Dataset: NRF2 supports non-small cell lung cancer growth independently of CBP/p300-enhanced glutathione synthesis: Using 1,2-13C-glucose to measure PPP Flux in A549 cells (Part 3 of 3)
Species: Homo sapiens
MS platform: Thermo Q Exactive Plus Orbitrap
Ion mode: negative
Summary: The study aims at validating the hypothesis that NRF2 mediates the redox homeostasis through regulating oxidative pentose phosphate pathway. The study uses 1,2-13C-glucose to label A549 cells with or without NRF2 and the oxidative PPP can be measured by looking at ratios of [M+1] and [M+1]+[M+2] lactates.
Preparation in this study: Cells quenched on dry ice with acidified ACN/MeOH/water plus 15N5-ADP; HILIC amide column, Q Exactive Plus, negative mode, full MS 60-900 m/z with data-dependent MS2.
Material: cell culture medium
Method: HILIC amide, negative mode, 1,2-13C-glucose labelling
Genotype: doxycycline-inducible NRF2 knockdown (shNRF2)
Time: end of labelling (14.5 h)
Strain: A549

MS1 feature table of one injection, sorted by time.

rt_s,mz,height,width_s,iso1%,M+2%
59,305.010,8.3e4,6,-,-
59,298.046,1.1e6,3,-,-
59,492.181,8.1e5,5,-,-
59,101.023,7.9e5,3,-,-
59,118.926,5.8e5,11,-,-
59,253.217,3.4e5,3,-,-
59,267.233,2.4e5,3,-,-
59,327.057,2.2e5,4,-,-
59,390.203,2.0e5,2,-,-
59,588.231,1.7e5,4,-,-
59,433.317,1.7e5,2,-,-
59,147.011,1.6e5,14,-,-
59,225.186,1.3e5,6,-,-
59,209.118,1.1e5,8,-,-
59,207.011,1.2e6,3,-,-
59,158.060,5.2e5,3,-,-
59,317.212,2.8e5,4,-,-
59,355.158,2.4e5,3,-,-
59,305.082,1.8e5,3,-,-
59,337.025,1.6e5,2,-,-
59,177.091,1.2e5,2,-,-
59,266.078,1.0e5,7,-,-
59,217.017,8.3e4,3,-,-
59,295.085,8.3e4,6,-,-
60,114.933,1.1e6,9,-,-
60,156.000,3.4e5,98,-,-
60,169.876,3.3e5,9,-,-
60,157.086,2.8e5,8,-,-
60,323.189,2.1e5,2,-,-
60,88.969,1.7e5,3,-,-
60,126.055,1.4e5,3,-,-
60,231.123,1.3e5,2,-,-
60,235.133,1.2e5,2,-,-
60,176.842,1.2e5,8,-,-
60,387.229,1.1e5,3,-,-
60,294.982,1.1e5,5,-,-
60,295.228,1.0e5,3,-,-
60,198.113,9.7e4,3,-,-
60,179.037,9.3e5,71,-,-
60,101.023,8.9e5,2,-,-
60,249.100,5.3e5,4,-,-
60,165.022,1.7e5,11,-,-
60,113.023,1.4e5,2,-,-
60,248.994,1.3e5,2,-,-
60,421.155,1.1e5,1,-,-
60,378.053,1.0e5,2,-,-
60,137.985,9.3e4,10,-,-
60,325.311,8.9e4,6,-,-
60,186.157,7.9e4,4,-,-
60,167.037,4.7e5,1,-,-
60,213.185,3.9e5,4,-,-
60,454.051,2.4e5,3,48,-
60,255.098,1.8e5,2,-,-
60,208.015,1.5e5,4,-,-
60,326.140,1.5e5,3,-,-
60,445.200,1.5e5,3,-,-
60,185.027,1.2e5,4,-,-
60,278.184,1.1e5,3,-,-
60,229.208,8.9e4,2,-,-
61,99.924,2.8e5,11,-,-
61,145.050,2.1e5,5,-,-
61,448.174,2.0e5,2,-,-
61,239.092,1.8e5,3,-,-
61,112.954,1.4e5,11,-,-
61,128.996,1.2e5,3,-,-
61,187.060,1.0e5,4,-,-
61,195.102,7.9e4,2,-,-
61,199.006,4.5e5,3,-,-
61,333.220,3.2e5,3,25,32
61,162.055,2.2e5,3,-,-
61,171.065,2.1e5,10,-,-
61,137.023,2.0e5,3,-,-
61,301.006,1.6e5,7,-,-
61,249.149,1.5e5,3,-,-
61,593.130,1.3e5,2,-,-
61,120.015,1.2e5,3,-,-
61,421.281,9.9e4,2,-,-
61,174.933,9.4e4,1,-,-
61,277.181,5.5e5,3,-,-
61,505.135,1.3e5,2,-,-
61,283.228,1.3e5,7,-,-
61,394.844,9.1e4,5,-,-
61,226.060,7.1e5,3,17,-
61,154.946,2.5e5,8,-,-
61,99.044,9.4e4,6,-,-
61,136.025,8.7e4,2,-,-
62,199.170,9.1e5,4,17,-
62,138.019,7.3e5,3,-,-
62,149.008,7.2e5,3,-,-
62,211.046,7.1e5,2,-,-
62,185.154,3.7e5,116,-,-
62,314.929,1.2e5,2,-,-
62,316.188,9.6e4,2,-,-
62,178.842,8.7e4,7,-,-
62,150.008,8.1e4,2,-,-
62,143.020,8.0e4,7,-,-
62,248.846,5.9e5,6,-,-
62,405.249,1.5e5,3,-,-
62,208.046,1.4e5,2,-,-
62,269.212,9.7e5,4,19,-
62,263.165,4.8e5,4,19,-
62,242.038,2.8e5,2,-,-
62,286.912,1.8e5,5,-,-
62,248.952,1.6e5,26,-,-
62,301.060,1.5e5,3,-,-
62,277.015,1.1e5,2,-,-
62,341.161,9.0e4,2,-,-
62,115.075,9.6e5,7,-,-
62,447.134,5.7e5,3,24,-
62,380.033,5.6e5,3,21,19
62,195.905,5.3e5,8,-,-
62,144.044,3.3e5,3,-,-
62,243.036,2.7e5,2,-,-
62,287.044,2.0e5,2,-,-
62,253.123,1.5e5,3,-,-
62,95.980,1.3e5,3,-,-
62,110.023,1.0e5,10,-,-
62,125.899,9.3e4,4,-,-
62,237.952,9.2e4,6,-,-
62,180.839,9.1e4,12,-,-
62,227.004,8.7e4,2,-,-
63,135.044,3.5e5,3,-,-
63,248.080,3.0e5,3,39,-
63,315.229,2.7e5,3,26,-
63,353.014,2.0e5,3,30,47
63,309.171,1.9e5,6,-,-
63,301.023,1.8e5,3,-,-
63,532.028,7.9e4,4,-,-
63,119.034,1.6e6,3,8,79
63,151.039,8.2e5,3,11,-
63,82.953,6.4e5,3,-,-
63,253.144,1.9e5,3,-,-
63,150.001,1.6e5,3,-,-
63,213.055,1.5e5,3,-,-
63,171.011,1.3e5,3,-,-
63,209.934,8.5e4,6,-,-
63,96.959,1.3e6,3,-,-
63,209.968,2.6e5,3,-,-
63,84.950,2.5e5,3,-,-
63,311.223,1.6e5,3,-,-
63,236.105,1.3e5,3,-,-
63,136.015,1.2e5,2,-,-
63,167.931,1.1e5,3,-,-
63,125.990,1.1e5,3,-,-
63,456.031,9.7e4,3,-,-
63,250.981,8.8e4,6,-,-
63,318.203,8.6e4,2,-,-
64,159.065,4.5e5,4,11,-
64,356.172,2.4e5,3,-,-
64,301.213,1.5e5,3,-,-
64,298.956,1.3e5,3,-,-
64,221.154,1.2e5,3,-,-
64,146.024,1.0e5,7,-,-
64,257.175,9.4e4,3,-,-
64,116.933,1.9e5,2,-,-
64,180.033,1.8e5,3,-,-
64,273.883,1.4e5,5,-,-
64,393.101,9.4e4,2,-,-
64,116.079,1.1e5,3,-,-
64,169.873,9.4e4,17,-,-
64,171.138,4.9e5,102,-,-
64,180.102,1.7e5,2,-,-
64,448.169,1.5e5,2,-,-
65,383.176,2.5e5,2,-,-
65,347.199,2.2e5,3,-,-
65,60.019,2.1e5,3,-,-
65,385.173,1.3e5,3,-,-
65,288.909,1.0e5,2,-,-
65,272.883,5.6e5,6,-,-
65,271.228,4.9e5,4,18,-
65,241.181,2.2e5,4,-,-
65,116.933,1.9e5,1,-,-
65,227.165,1.8e5,6,-,-
65,173.003,1.5e5,8,-,-
65,116.968,1.2e5,3,-,-
65,130.956,1.1e5,3,-,-
65,229.144,1.0e5,2,-,-
65,173.957,9.2e4,7,-,-
65,463.291,9.1e4,2,-,-
65,119.016,1.2e6,3,-,-
65,249.970,8.0e5,100,-,-
65,208.934,6.6e5,8,-,-
65,210.931,2.9e5,7,-,-
65,446.172,1.9e5,3,-,-
65,192.911,1.8e5,7,-,-
65,196.902,1.4e5,10,-,-
65,292.946,1.1e5,7,-,-
65,119.946,1.9e5,7,-,-
65,119.975,1.6e5,7,-,-
65,267.160,1.3e5,3,-,-
65,164.034,9.0e4,3,-,-
66,114.935,3.4e5,3,-,-
66,313.931,2.4e5,4,-,-
66,62.243,3.1e5,143,-,-
66,110.974,1.7e5,3,-,-
66,415.234,1.6e5,3,-,-
66,182.045,1.4e5,4,-,-
67,221.081,1.2e5,4,-,-
67,119.016,1.1e6,1,-,-
67,381.881,7.3e5,16,-,-
67,194.855,2.0e5,4,-,-
67,196.852,1.8e5,4,-,-
67,148.969,1.5e5,4,-,-
67,147.962,8.7e4,7,-,-
67,383.881,6.8e5,17,-,-
67,223.872,2.4e5,3,-,-
67,201.905,1.7e5,6,-,-
67,313.239,9.2e4,8,-,-
67,221.874,3.6e5,3,-,-
67,129.990,3.4e5,5,-,-
67,159.918,2.5e5,3,-,-
67,348.898,1.7e5,3,-,-
67,231.943,1.3e5,3,-,-
67,197.852,1.2e5,4,-,-
67,346.872,9.9e4,12,-,-
67,348.869,8.9e4,5,-,-
68,248.846,5.6e5,6,-,-
68,259.166,4.8e5,2,15,-
68,135.894,3.5e5,7,-,-
68,200.128,1.5e5,3,-,-
68,604.851,1.4e5,6,-,-
68,606.850,1.2e5,5,-,-
68,245.894,1.1e5,3,-,-
68,141.055,9.5e4,3,-,-
68,316.921,8.3e4,2,-,-
68,195.855,8.1e4,3,-,-
68,115.919,5.3e5,3,-,-
68,392.846,2.5e5,20,-,-
68,390.847,2.3e5,20,-,-
68,240.902,2.1e5,3,-,-
68,248.894,1.7e5,2,-,-
68,199.144,1.2e5,3,-,-
68,245.150,1.1e5,3,-,-
68,177.908,1.0e5,3,-,-
68,348.042,1.0e5,16,-,-
68,162.913,5.5e5,3,13,-
68,243.899,2.9e5,3,-,-
68,132.899,1.9e5,6,-,-
68,169.086,1.4e5,3,-,-
68,62.984,1.2e5,5,-,-
68,137.891,1.1e5,6,-,-
68,287.197,1.1e5,2,-,-
68,219.977,9.6e4,3,-,-
68,250.892,8.5e4,2,-,-
68,277.111,8.3e4,2,-,-
68,319.003,8.2e4,3,-,-
69,136.890,9.1e5,6,-,-
69,353.049,8.2e5,3,19,-
69,330.032,6.5e5,9,-,-
69,315.254,5.7e5,2,21,-
69,458.010,2.6e5,2,30,17
69,63.991,1.7e5,5,-,-
69,163.911,1.5e5,3,-,-
69,562.874,1.1e5,5,-,-
69,401.088,4.0e5,2,21,-
69,560.876,2.4e5,7,-,-
69,132.867,1.5e5,11,-,-
69,60.031,1.5e5,2,-,-
69,143.990,1.5e5,6,-,-
69,162.939,1.4e5,5,-,-
69,464.083,1.4e5,2,-,-
69,307.013,1.2e5,3,-,-
69,222.952,1.0e5,3,-,-
69,378.250,9.8e4,2,-,-
69,216.853,8.9e4,3,-,-
69,225.007,1.2e6,3,-,-
69,209.118,1.0e6,3,15,-
69,143.107,8.1e5,5,10,-
69,306.014,6.7e5,2,-,-
69,242.007,2.0e5,2,-,-
69,213.149,1.6e5,6,-,-
69,253.144,1.6e5,2,-,-
69,302.055,1.6e5,18,-,-
69,227.004,1.5e5,3,-,-
69,387.254,1.4e5,3,-,-
69,256.192,1.2e5,3,-,-
69,243.018,1.2e5,2,-,-
69,308.011,1.0e5,2,-,-
69,329.099,8.6e4,3,-,-
69,382.012,1.2e5,3,-,-
69,239.032,1.2e5,2,-,-
69,303.039,8.2e4,2,-,-
70,167.019,2.3e5,2,-,-
70,199.133,2.1e5,8,-,-
70,112.039,1.1e5,14,-,-
70,169.833,1.4e5,3,-,-
70,151.042,2.8e5,1,-,-
70,214.033,1.1e5,3,-,-
71,119.034,1.5e6,2,-,-
71,119.016,1.2e6,5,-,-
71,249.100,5.6e5,5,-,-
71,105.045,1.0e5,3,-,-
71,211.058,1.3e5,3,-,-
71,106.040,1.2e6,1,9,-
72,117.927,1.5e6,2,-,-
72,213.011,1.2e5,3,-,-
72,187.046,1.1e5,5,-,-
72,116.968,9.4e4,4,-,-
72,171.831,8.0e4,13,-,-
72,119.975,1.7e5,13,-,-
72,248.846,5.0e5,4,-,-
72,112.954,2.4e5,4,-,-
73,133.991,6.1e5,2,-,-
73,266.078,9.5e4,7,-,-
73,61.971,1.2e5,3,-,-
73,119.034,1.5e6,1,-,-
73,140.985,3.9e5,1,-,-
73,305.082,2.0e5,7,-,-
73,201.113,1.0e5,4,-,-
73,118.926,4.6e5,28,-,-
74,129.091,1.2e6,3,8,-
74,95.951,3.0e5,5,-,-
74,94.994,1.9e5,3,-,-
74,270.208,1.6e5,2,-,-
74,127.947,1.2e5,4,-,-
74,90.018,8.3e4,6,-,-
74,267.090,8.5e5,67,-,-
74,115.002,5.6e5,7,-,-
74,175.000,7.9e4,11,-,-
74,265.075,9.7e5,67,-,-
74,83.024,7.3e5,6,-,-
74,249.100,5.1e5,3,-,-
74,99.924,2.0e5,5,-,-
74,62.003,1.2e5,3,-,-
74,215.165,1.0e5,3,-,-
75,115.039,8.8e5,1,8,11
75,575.222,8.8e5,1,31,25
75,548.203,7.7e5,1,33,28
75,215.014,5.9e5,4,-,-
75,512.226,3.4e5,2,27,-
75,154.993,3.4e5,3,-,-
75,295.155,2.4e5,2,-,-
75,101.034,1.8e5,2,-,-
75,354.086,1.7e5,3,-,-
75,152.985,1.2e5,2,-,-
75,197.118,1.1e5,2,-,-
75,128.045,9.3e4,4,-,-
75,358.151,8.4e4,1,-,-
75,351.112,8.3e4,3,-,-
75,289.102,1.1e6,2,15,-
75,329.233,1.1e6,2,20,-
75,231.135,1.0e6,1,-,-
75,433.017,7.0e5,2,28,-
75,396.087,5.0e5,2,-,-
75,136.990,4.5e5,2,-,-
75,217.119,2.9e5,2,-,-
75,169.877,2.8e5,8,-,-
75,171.113,2.7e5,1,-,-
75,507.057,2.4e5,2,23,-
75,217.011,2.1e5,5,-,-
75,255.121,1.8e5,1,-,-
75,168.102,1.6e5,1,-,-
75,415.095,1.3e5,2,-,-
75,471.126,1.2e5,1,-,-
75,443.958,1.2e5,2,-,-
75,498.289,1.2e5,1,-,-
75,371.328,1.1e5,1,-,-
75,429.079,1.1e5,1,-,-
75,398.123,9.6e4,6,-,-
75,227.128,9.4e4,4,-,-
75,229.050,9.1e4,1,-,-
75,127.050,9.0e4,3,-,-
75,269.106,8.4e4,1,-,-
75,125.899,8.3e4,2,-,-
75,362.951,8.0e4,2,-,-
75,115.039,1.4e6,1,5,7
75,211.097,2.8e5,2,-,-
75,185.117,2.7e5,5,-,-
75,88.011,2.4e5,1,-,-
75,159.065,2.0e5,6,-,-
75,418.069,1.6e5,2,-,-
75,392.229,1.3e5,2,-,-
75,225.113,1.3e5,2,-,-
75,287.223,9.0e4,1,-,-
75,331.032,8.4e4,17,-,-
75,255.114,1.9e5,2,-,-
75,71.013,1.6e5,8,-,-
75,356.972,1.4e5,1,-,-
75,305.097,1.2e5,1,-,-
75,305.010,1.1e5,3,-,-
75,96.968,9.6e4,3,-,-
75,195.102,9.0e4,2,-,-
75,159.102,8.6e4,5,-,-
76,307.112,9.8e5,4,17,-
76,303.013,2.9e5,7,-,-
76,383.991,2.2e5,1,-,-
76,425.123,1.9e5,4,22,-
76,370.108,1.5e5,2,-,-
76,327.087,1.2e5,7,-,-
76,328.071,1.1e5,4,-,-
76,549.104,1.1e5,1,-,-
76,153.030,1.1e5,8,-,-
76,187.133,9.7e4,3,-,-
76,369.097,9.3e4,13,-,-
76,220.995,9.0e4,8,-,-
76,117.927,1.5e6,3,-,-
76,248.846,4.4e5,4,-,-
76,305.172,1.5e5,1,-,-
76,187.060,1.3e5,3,-,-
76,139.998,8.5e4,1,-,-
